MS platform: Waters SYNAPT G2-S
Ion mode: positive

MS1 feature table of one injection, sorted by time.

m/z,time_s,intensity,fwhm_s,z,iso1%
1132.189,9,4.4e2,4,-,-
984.190,9,6.0e2,3,-,-
836.144,10,5.1e2,3,-,-
542.512,11,4.2e2,3,1,32
710.142,11,4.0e2,8,-,-
910.164,12,7.2e2,8,-,-
1131.194,12,5.0e2,5,-,-
332.939,12,4.1e2,6,-,-
874.182,16,4.0e2,23,1,47
613.130,18,5.1e2,7,-,-
837.153,19,4.2e2,4,-,-
429.049,19,4.4e2,2,-,-
1058.176,19,4.3e2,2,-,-
762.135,20,5.0e2,1,-,-
984.164,21,4.8e2,2,-,-
388.357,21,6.5e2,16,-,-
182.064,21,5.2e2,1,-,-
332.937,21,4.3e2,2,-,-
538.111,21,6.5e2,13,1,42
910.170,22,8.2e2,9,-,-
1057.176,22,4.4e2,3,-,-
688.127,25,7.2e2,10,-,-
1129.215,26,7.2e2,7,-,-
253.093,29,4.3e2,12,-,-
910.157,30,5.6e2,7,-,-
542.515,30,4.5e2,6,-,-
551.572,30,4.6e2,2,-,-
516.191,31,5.7e2,18,-,-
613.129,32,6.6e2,4,-,-
280.069,32,5.5e2,22,-,-
911.169,32,4.1e2,5,-,-
613.116,35,5.3e2,3,-,-
538.108,38,7.2e2,4,-,-
324.705,38,6.3e2,9,-,-
1058.193,39,7.1e2,6,-,-
340.678,39,4.6e2,2,-,-
348.294,39,4.4e2,4,-,-
332.922,39,4.1e2,5,-,-
285.309,40,4.4e2,3,-,-
538.113,40,7.1e2,13,-,-
80.940,40,6.8e2,17,-,-
763.143,40,5.3e2,3,-,-
516.491,41,6.3e2,15,-,-
96.913,41,7.5e2,15,-,-
984.192,41,4.4e2,4,-,-
873.181,43,4.0e2,4,-,-
614.120,43,3.9e2,10,-,-
836.161,43,6.4e2,8,1,51
111.081,43,5.1e2,4,-,-
1128.193,43,6.4e2,3,-,-
539.113,45,4.0e2,6,-,-
332.274,46,4.5e2,10,-,-
332.940,46,4.6e2,6,-,-
154.072,46,5.7e2,10,-,-
327.349,46,4.0e2,3,-,-
985.179,49,4.5e2,4,1,49
332.914,49,5.3e2,3,-,-
516.486,49,4.9e2,6,-,-
429.045,49,4.1e2,5,-,-
911.164,49,4.3e2,5,-,-
1131.213,51,6.6e2,2,-,-
241.246,51,4.1e2,5,-,-
253.094,51,5.4e2,17,-,-
762.143,51,8.2e2,2,-,-
1129.217,51,8.2e2,2,-,-
836.156,53,8.2e2,8,-,-
516.492,53,6.4e2,10,-,-
488.462,53,4.1e2,4,-,-
208.077,53,4.3e2,5,-,-
688.134,53,5.9e2,10,-,-
1059.193,53,4.0e2,8,-,-
327.350,53,3.9e2,6,-,-
910.175,57,5.9e2,7,-,-
762.134,58,4.8e2,9,-,-
226.086,61,5.3e2,9,-,-
1132.190,61,4.3e2,5,-,-
910.170,63,6.2e2,5,-,-
346.312,63,4.2e2,11,-,-
212.217,66,8.0e2,9,-,-
983.190,66,6.0e2,4,-,-
1056.176,66,6.8e2,1,1,101
1132.204,67,5.5e2,22,1,42
551.580,67,4.5e2,11,-,-
114.883,67,5.6e2,5,-,-
388.359,67,4.9e2,6,-,-
111.081,67,4.8e2,5,-,-
402.374,70,4.8e2,5,-,-
182.066,70,4.0e2,6,-,-
688.127,71,4.9e2,10,-,-
515.186,72,4.1e2,9,-,-
1131.195,72,5.7e2,8,-,-
836.147,72,4.0e2,9,-,-
254.224,73,6.6e2,5,-,-
762.138,73,6.2e2,4,-,-
538.108,73,7.1e2,9,-,-
488.463,73,4.4e2,5,-,-
551.576,73,4.5e2,11,-,-
590.366,76,4.9e2,4,-,-
538.112,76,6.9e2,14,1,43
1054.184,76,5.8e2,4,-,-
634.393,76,4.3e2,4,-,-
269.074,76,7.7e2,2,-,-
516.192,76,4.7e2,14,-,-
837.155,76,4.1e2,8,-,-
241.249,76,8.2e2,20,-,-
688.136,76,6.7e2,9,-,-
385.252,77,6.9e2,2,-,-
182.064,77,5.5e2,9,-,-
910.169,77,7.3e2,5,1,34
340.985,77,6.0e2,17,-,-
460.434,77,5.2e2,6,-,-
253.094,79,4.7e2,25,-,-
124.076,79,4.2e2,7,-,-
1130.195,80,5.8e2,2,-,-
614.117,80,4.4e2,1,-,-
382.657,81,5.2e2,7,-,-
1129.201,82,6.6e2,4,1,90
910.178,83,5.0e2,3,-,-
949.196,83,4.8e2,5,-,-
873.186,83,4.6e2,6,1,89
1058.193,83,4.4e2,17,-,-
948.194,83,4.3e2,11,-,-
429.049,83,4.7e2,8,-,-
326.703,83,4.4e2,23,-,-
504.058,84,4.2e2,7,-,-
614.125,85,4.3e2,3,-,-
910.166,86,7.7e2,5,1,39
346.276,86,5.2e2,2,1,36
364.286,86,4.4e2,1,-,-
376.322,86,6.9e2,1,-,-
280.070,86,6.4e2,6,-,-
1129.216,86,4.6e2,6,-,-
240.212,86,4.5e2,2,-,-
596.143,87,7.9e2,4,1,42
1132.199,87,4.4e2,1,1,34
226.084,87,4.3e2,2,-,-
1129.200,87,5.9e2,2,1,110
710.138,87,5.2e2,5,-,-
835.169,87,8.0e2,4,-,-
146.998,87,4.1e2,2,-,-
1131.204,88,4.4e2,7,-,-
320.264,88,4.4e2,3,-,-
836.163,88,4.9e2,9,-,-
270.289,88,3.9e2,5,-,-
371.290,91,6.3e2,4,-,-
327.168,91,6.1e2,5,-,-
696.370,91,5.4e2,5,-,-
476.259,91,4.7e2,3,-,-
296.265,91,4.5e2,3,-,-
520.281,92,6.6e2,3,-,-
124.076,92,5.6e2,6,-,-
242.200,92,4.4e2,2,-,-
394.267,92,7.3e2,3,-,-
432.238,92,4.3e2,4,-,-
253.167,92,4.2e2,2,-,-
212.097,92,4.4e2,1,-,-
335.087,93,6.9e2,2,-,-
529.839,93,6.6e2,2,-,-
542.868,93,6.1e2,2,1,43
525.844,93,4.0e2,2,1,53
192.119,93,4.0e2,2,-,-
155.960,93,4.0e2,3,-,-
211.123,93,4.0e2,9,-,-
183.095,93,3.9e2,10,-,-
835.149,94,6.8e2,2,-,-
984.170,94,5.5e2,4,-,-
225.138,95,5.7e2,11,-,-
285.189,95,4.6e2,5,-,-
239.154,95,4.0e2,3,-,-
947.195,97,5.5e2,3,1,77
497.292,97,5.4e2,5,1,36
360.324,98,6.1e2,3,-,-
154.071,98,4.7e2,3,-,-
617.240,98,6.1e2,2,1,36
258.254,98,4.5e2,4,-,-
304.272,98,4.3e2,5,-,-
139.110,99,4.3e2,3,-,-
836.158,99,4.0e2,4,-,-
544.252,99,5.8e2,2,-,-
128.106,99,6.4e2,6,-,-
170.112,99,5.7e2,19,-,-
984.185,100,4.0e2,7,-,-
909.179,100,4.7e2,2,-,-
211.124,101,5.8e2,3,-,-
304.269,101,5.0e2,3,-,-
909.156,101,4.9e2,2,-,-
925.283,101,6.7e2,6,-,-
685.146,101,4.9e2,2,-,-
611.123,103,4.4e2,1,-,-
536.113,103,4.0e2,3,-,-
610.127,104,7.1e2,4,-,-
984.184,104,5.7e2,2,-,-
687.141,104,4.9e2,1,-,-
1058.200,104,6.1e2,2,-,-
281.023,104,4.2e2,4,-,-
1058.191,105,6.6e2,5,-,-
280.071,105,4.2e2,2,-,-
1132.204,106,7.9e2,3,-,-
1132.191,107,5.0e2,3,-,-
686.124,107,4.4e2,2,-,-
